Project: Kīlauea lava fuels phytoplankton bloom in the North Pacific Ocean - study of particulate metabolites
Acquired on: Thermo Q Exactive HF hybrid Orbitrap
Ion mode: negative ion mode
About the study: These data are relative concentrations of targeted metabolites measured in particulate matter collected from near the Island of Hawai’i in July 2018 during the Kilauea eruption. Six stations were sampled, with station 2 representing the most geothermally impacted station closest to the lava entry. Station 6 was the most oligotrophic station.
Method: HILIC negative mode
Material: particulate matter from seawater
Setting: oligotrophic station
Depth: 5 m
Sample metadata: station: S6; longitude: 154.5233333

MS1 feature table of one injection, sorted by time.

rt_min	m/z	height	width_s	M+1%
16.36	61.017	1.1e5	13	-
16.36	129.091	1.0e5	93	-
16.37	60.957	1.6e5	8	-
16.37	214.833	7.4e4	22	-
16.37	256.236	7.3e4	10	-
16.39	157.997	6.4e4	13	-
16.39	85.028	6.0e4	13	-
16.40	89.023	9.2e4	41	-
16.40	87.008	8.7e4	14	-
16.40	171.138	8.0e4	15	-
16.42	129.055	7.8e4	11	-
16.43	134.894	3.3e5	62	-
16.45	109.941	7.8e4	13	-
16.46	195.905	1.2e5	49	-
16.48	207.953	7.6e4	17	-
16.48	166.927	6.7e4	7	-
16.50	61.036	1.6e5	52	-
16.51	134.960	1.4e5	44	-
16.53	61.017	8.1e4	7	-
16.54	136.979	7.8e4	17	-
16.54	284.268	6.1e4	7	-
16.57	164.939	7.9e4	58	-
16.59	99.925	3.0e5	61	-
16.59	114.933	2.3e5	53	-
16.59	132.056	2.0e5	6	-
16.59	118.926	1.6e5	42	-
16.59	121.051	1.2e5	8	-
16.59	138.019	9.9e4	90	-
16.59	93.960	8.9e4	18	-
16.59	118.040	7.3e4	9	-
16.59	156.996	6.6e4	11	-
16.59	134.984	5.3e4	8	-
16.60	60.974	1.1e5	17	-
16.62	227.740	1.1e5	13	-
16.63	143.915	1.4e5	68	-
16.66	61.027	2.0e5	39	-
16.66	60.957	1.2e5	11	-
16.66	195.905	8.5e4	5	-
16.66	211.282	7.1e4	7	-
16.66	118.941	6.4e4	15	-
16.68	98.024	8.0e4	5	-
16.68	87.008	7.4e4	14	-
16.68	157.012	6.9e4	10	-
16.69	253.922	8.1e4	23	-
16.71	166.054	3.2e5	282	-
16.71	61.036	1.5e5	37	-
16.72	61.004	1.2e5	28	-
16.74	85.028	5.6e4	15	-
16.75	214.081	2.3e5	15	-
16.75	268.899	9.1e4	32	-
16.75	212.872	6.5e4	17	-
16.79	227.745	1.1e5	32	-
16.82	64.000	1.1e5	5	-
16.83	60.967	1.2e5	13	-
16.85	76.997	8.2e4	13	-
16.85	264.943	8.0e4	12	-
16.85	250.963	5.4e4	14	-
16.86	190.918	7.5e4	41	-
16.91	61.115	2.8e5	7	-
16.91	61.009	9.1e4	17	-
16.91	256.237	6.8e4	8	-
16.92	214.080	2.4e5	46	-
16.94	61.010	1.1e5	8	-
16.94	60.974	1.1e5	16	-
16.94	136.979	8.5e4	67	-
16.94	254.919	6.3e4	13	-
16.95	171.138	1.1e5	51	-
16.97	213.074	2.5e5	5	-
16.97	61.017	1.3e5	23	-
16.98	91.029	7.8e4	11	-
17.00	109.941	7.1e4	31	-
17.01	60.871	2.3e5	8	-
17.03	148.112	6.6e4	12	-
17.05	157.000	7.7e4	19	-
17.06	60.979	1.0e5	19	-
17.06	132.867	9.9e4	31	-
17.06	61.005	8.7e4	8	-
17.06	89.023	7.4e4	9	-
17.06	87.008	5.7e4	9	-
17.08	76.997	7.5e4	7	-
17.08	152.034	6.7e4	11	-
17.09	254.919	7.1e4	6	-
17.11	61.003	1.3e5	7	-
17.11	237.125	7.8e4	17	-
17.12	60.974	1.3e5	20	-
17.14	214.833	1.0e5	27	-
17.15	117.040	2.1e5	147	-
17.17	212.834	9.6e4	42	-
17.17	156.996	6.1e4	9	-
17.18	61.115	3.4e5	16	-
17.18	133.017	8.1e4	33	-
17.20	61.010	1.1e5	24	-
17.20	93.960	8.1e4	15	-
17.23	60.870	3.2e5	6	-
17.23	227.741	1.3e5	8	-
17.24	98.024	8.2e4	7	-
17.24	84.008	7.9e4	5	-
17.24	87.008	7.5e4	5	-
17.27	164.934	2.8e5	6	-
17.27	97.958	2.3e5	6	-
17.27	214.081	2.2e5	17	-
17.27	118.941	1.4e5	5	-
17.27	145.051	9.5e4	7	-
17.27	154.905	7.3e4	7	-
17.29	117.928	1.7e5	4	-
17.29	129.055	7.5e4	17	-
17.29	157.997	6.4e4	19	-
17.31	164.939	8.5e4	14	-
17.32	132.056	2.2e5	4	-
17.32	222.930	5.9e4	18	-
17.34	107.035	2.7e5	5	-
17.34	165.019	1.4e5	12	-
17.34	61.017	1.3e5	10	-
17.37	60.870	3.0e5	7	-
17.37	61.027	2.0e5	25	-
17.38	209.009	2.5e5	9	-
17.38	316.891	9.1e4	15	-
17.40	118.926	2.1e5	13	-
17.40	272.884	6.0e4	6	-
17.40	87.008	5.9e4	6	-
17.41	136.891	1.5e5	11	-
17.41	216.853	9.0e4	6	-
17.41	199.170	6.2e4	7	-
17.43	195.906	1.4e5	14	-
17.43	284.268	6.3e4	5	-
17.44	120.954	8.0e4	51	-
17.46	101.023	9.4e4	50	-
17.47	157.997	5.6e4	7	-
17.49	109.941	4.4e4	8	-
17.50	60.957	1.7e5	11	-
17.50	143.915	1.5e5	22	-
17.50	98.024	1.0e5	17	-
17.50	227.745	8.9e4	7	-
17.53	152.947	7.1e4	28	-
17.55	112.985	5.6e4	6	-
17.60	76.997	7.8e4	11	-
17.61	61.027	2.2e5	15	-
17.61	228.070	8.3e4	10	-
17.63	60.974	1.1e5	29	-
17.63	214.832	5.0e4	9	-
17.64	131.035	1.1e5	5	-
17.64	61.009	1.0e5	21	-
17.66	210.908	2.3e5	5	-
17.66	268.899	1.1e5	7	-
17.67	105.935	1.5e5	11	-
17.69	61.036	1.8e5	72	-
17.70	165.019	9.3e4	30	-
17.72	60.869	3.2e5	8	-
17.72	112.985	5.7e4	9	-
17.73	214.081	2.1e5	24	-
17.73	117.018	7.3e4	23	-
17.73	256.236	6.8e4	8	-
17.75	87.008	7.2e4	22	-
17.75	311.897	7.1e4	14	-
17.78	134.035	8.2e4	5	-
17.78	157.997	6.8e4	6	-
17.80	61.009	1.1e5	22	-
17.80	143.915	7.0e4	12	-
17.81	107.035	3.2e5	7	-
17.81	132.056	2.0e5	8	-
17.81	120.056	1.4e5	5	-
17.81	121.051	1.4e5	5	-
17.81	118.040	1.3e5	20	-
17.81	105.045	1.2e5	8	-
17.81	91.029	1.1e5	17	-
17.81	92.024	9.2e4	6	-
17.81	133.051	8.5e4	5	-
17.84	148.051	1.1e5	5	-
17.84	145.051	9.8e4	5	-
17.86	61.007	8.1e4	8	-
17.87	61.003	1.5e5	7	-
17.89	60.975	9.4e4	5	-
17.89	172.976	7.1e4	12	-
17.90	212.834	8.0e4	34	-
17.90	108.936	7.7e4	5	-
17.92	173.104	2.8e5	21	-
17.92	60.957	1.3e5	11	-
17.92	131.082	1.2e5	18	-
17.92	211.282	6.2e4	15	-
17.93	98.965	1.2e5	7	-
17.95	213.074	2.5e5	12	-
17.95	121.051	1.3e5	8	-
17.95	228.070	1.1e5	37	-
17.95	164.939	1.1e5	17	-
17.95	148.051	1.0e5	6	-
17.95	98.024	9.3e4	28	-
17.95	190.918	8.6e4	35	-
17.95	82.029	6.9e4	12	-
17.95	105.045	5.0e4	6	-
17.96	60.967	1.2e5	17	-
17.96	222.930	8.5e4	17	-
17.98	61.010	1.1e5	18	-
18.01	83.024	3.3e5	5	-
18.01	109.040	2.7e5	5	-
18.02	91.029	1.6e5	8	-
18.02	163.062	7.0e4	8	-
18.05	104.985	1.6e5	123	-
18.05	112.985	6.7e4	9	-
18.07	214.833	1.1e5	30	-
18.07	264.943	8.6e4	17	-
18.10	61.009	8.8e4	18	-
18.10	164.934	7.0e4	9	-
18.10	84.008	5.7e4	7	-
18.13	89.023	6.5e4	17	-
18.15	129.055	6.5e4	23	-
18.16	96.976	8.5e4	8	-
18.21	193.973	1.0e5	59	-
18.21	157.000	5.2e4	10	-
18.24	118.040	1.1e5	12	-
18.27	61.010	8.4e4	9	-
18.28	152.947	6.5e4	17	-
18.30	82.029	1.6e5	6	-
18.30	61.010	1.1e5	19	-
18.32	214.081	1.9e5	4	-
18.32	61.027	1.8e5	21	-
18.32	98.966	1.4e5	22	-
18.38	89.023	9.9e4	12	-
18.38	252.921	9.4e4	8	-
18.38	107.933	5.9e4	14	-
18.39	114.935	3.3e5	6	-
18.39	134.984	6.1e4	8	-
18.41	227.739	9.8e4	6	-
18.42	61.027	1.8e5	18	-
18.42	96.976	9.1e4	12	-
18.42	212.835	7.2e4	22	-
18.42	211.282	5.4e4	6	-
18.44	65.013	1.1e5	7	-
18.44	98.024	1.1e5	44	-
18.44	157.012	9.2e4	15	-
18.45	60.870	3.2e5	11	-
18.45	118.040	1.3e5	26	-
18.45	237.125	9.0e4	19	-
18.47	227.743	1.3e5	32	-
18.47	256.236	6.0e4	9	-
18.48	214.080	2.9e5	28	-
18.48	76.997	9.3e4	10	-
18.48	138.019	9.0e4	56	-
18.48	350.868	5.7e4	15	-
18.50	61.004	8.6e4	14	-
18.51	114.935	3.0e5	4	-
18.51	108.936	1.1e5	43	-
18.51	311.399	6.6e4	7	-
18.54	136.979	7.3e4	38	-
18.56	114.935	3.4e5	6	-
18.56	60.871	3.2e5	7	-
18.56	120.954	6.4e4	21	-
18.57	213.074	3.0e5	22	-
18.57	61.027	1.8e5	31	-
18.57	60.957	1.6e5	26	-
18.57	252.921	8.6e4	7	-
18.57	148.112	7.8e4	13	-
18.59	230.955	6.9e4	23	-
18.62	129.055	8.3e4	18	-
18.62	172.976	6.5e4	6	-
18.65	91.029	2.8e5	5	-
18.65	132.056	2.6e5	4	-
18.65	68.013	2.1e5	18	-
18.65	92.024	2.0e5	6	-
18.65	121.051	1.4e5	10	-
18.65	95.024	1.2e5	17	-
18.65	105.045	1.1e5	10	-
18.67	264.943	1.2e5	29	-
18.68	222.930	1.1e5	5	-
18.68	89.023	9.4e4	10	-
18.68	76.997	8.5e4	22	-
18.68	152.947	6.5e4	6	-
18.68	211.282	6.4e4	6	-
18.70	60.979	8.7e4	8	-
18.70	212.872	7.4e4	6	-
18.71	61.017	1.8e5	11	-
18.71	60.974	1.3e5	35	-
18.73	114.935	3.1e5	8	-
18.73	60.967	1.2e5	11	-
18.73	138.019	1.1e5	10	-
18.74	60.870	3.5e5	5	-
18.74	131.035	9.9e4	11	-
18.74	311.898	9.1e4	40	-
18.74	171.067	8.8e4	9	-
18.76	61.009	9.7e4	15	-
18.77	61.004	1.2e5	14	-
18.77	199.170	8.1e4	12	-
18.79	82.029	1.0e5	12	-
18.79	311.399	7.6e4	11	-
18.82	60.948	1.3e5	7	-
18.82	60.979	8.3e4	6	-
18.85	129.091	1.1e5	48	-
18.88	60.974	1.1e5	6	-
18.88	312.897	1.0e5	21	-
18.90	78.958	1.1e5	18	-
18.90	129.055	4.9e4	5	-
18.91	105.045	8.1e4	6	-
18.93	114.935	3.3e5	6	-
18.93	158.925	2.2e5	12	-
18.93	214.833	1.2e5	105	-
18.94	118.941	2.0e5	11	-
18.94	60.947	1.9e5	7	-
18.94	61.036	1.7e5	6	-
18.94	138.931	1.6e5	7	-
18.94	115.039	1.4e5	30	-
18.94	237.125	7.6e4	17	-
18.97	227.740	1.2e5	38	-
18.97	120.056	8.8e4	13	-
18.97	112.984	5.4e4	8	-
18.99	208.950	1.4e5	50	-
18.99	222.930	8.7e4	22	-
18.99	184.937	7.0e4	8	-
19.00	60.975	1.1e5	16	-
19.02	98.966	1.3e5	41	-
19.02	171.138	9.5e4	146	-
19.03	61.027	1.8e5	12	-
19.03	89.023	7.8e4	11	-
19.03	256.236	7.8e4	15	-
19.05	61.009	1.2e5	41	-
19.06	91.021	1.8e5	28	-
19.08	234.947	7.5e4	10	-
19.09	212.872	5.4e4	22	-
19.11	61.036	2.0e5	22	-
19.11	60.947	1.9e5	6	-
19.11	61.009	8.4e4	9	-
19.11	237.125	7.3e4	7	-
19.11	228.927	7.0e4	6	-
19.13	92.024	1.1e5	9	-
19.13	81.045	7.9e4	16	-
19.14	114.935	3.5e5	11	-
19.14	218.970	1.3e5	48	-
19.16	166.952	5.6e4	5	-
19.17	60.869	3.4e5	6	-
19.19	135.982	1.4e5	56	-
19.19	76.997	8.9e4	15	-
19.19	64.000	8.6e4	5	-
19.22	107.035	2.9e5	6	-
19.22	61.017	1.6e5	27	-
19.22	60.967	1.3e5	29	-
19.22	312.897	8.1e4	11	-
19.22	87.008	7.2e4	18	-
19.23	250.963	9.2e4	12	-
19.23	138.914	6.7e4	8	-
19.26	230.955	5.8e4	15	-
19.28	237.125	8.6e4	21	-
19.28	310.898	6.5e4	10	-
19.29	61.027	1.9e5	17	-
19.29	227.058	6.4e4	7	-
19.32	114.935	3.3e5	5	-
19.37	194.905	1.1e5	6	-
19.37	190.918	8.8e4	86	-
19.37	107.933	7.1e4	12	-
19.37	148.112	6.3e4	16	-
19.39	227.738	1.1e5	5	-
19.39	60.979	8.2e4	4	-
19.39	134.986	6.5e4	18	-
19.40	312.398	7.8e4	8	-
19.42	249.971	8.5e4	10	-
19.43	311.898	6.4e4	8	-
19.45	129.055	9.1e4	13	-
19.45	89.023	7.7e4	12	-
19.45	306.897	7.4e4	7	-
19.46	348.881	7.2e4	11	-
19.48	227.742	1.3e5	26	-
19.49	68.013	1.5e5	12	-
19.49	61.009	1.1e5	22	-
19.49	234.948	7.7e4	8	-
19.49	98.024	7.3e4	16	-
19.49	157.000	6.4e4	16	-
19.51	104.985	2.0e5	104	-
19.51	228.927	6.1e4	7	-
19.52	61.010	1.2e5	25	-
19.52	212.835	9.6e4	50	-
19.52	96.976	8.1e4	17	-
19.55	120.056	1.3e5	6	-
19.55	61.004	1.2e5	12	-
19.55	136.051	1.0e5	7	-
19.55	118.040	9.3e4	8	-
19.58	178.915	1.2e5	14	-
19.58	312.897	1.0e5	22	-
19.58	112.985	5.5e4	10	-
19.58	120.954	5.4e4	7	-
19.60	318.858	1.1e5	9	-
19.62	165.019	6.3e4	12	-
19.63	193.973	9.5e4	76	-
19.63	107.933	7.5e4	12	-
19.69	60.974	1.1e5	30	-
19.69	134.987	5.7e4	7	-
19.71	114.935	2.4e5	4	-
19.71	212.835	8.1e4	11	-
19.72	115.075	2.5e5	165	-
19.74	93.033	2.6e5	6	-
19.74	92.049	2.4e5	13	-
19.74	141.001	1.8e5	17	-
19.74	283.630	9.0e4	119	-
19.75	560.876	9.6e4	6	-
19.77	114.935	3.3e5	5	-
19.77	92.024	3.2e5	6	-
19.77	163.062	2.2e5	8	-
19.77	134.035	2.0e5	14	-
19.77	98.024	1.7e5	15	-
19.77	131.035	1.7e5	7	-
19.77	138.019	1.1e5	63	-
19.77	157.012	9.2e4	6	-
19.78	283.637	1.0e5	109	-
19.80	120.056	1.4e5	9	-
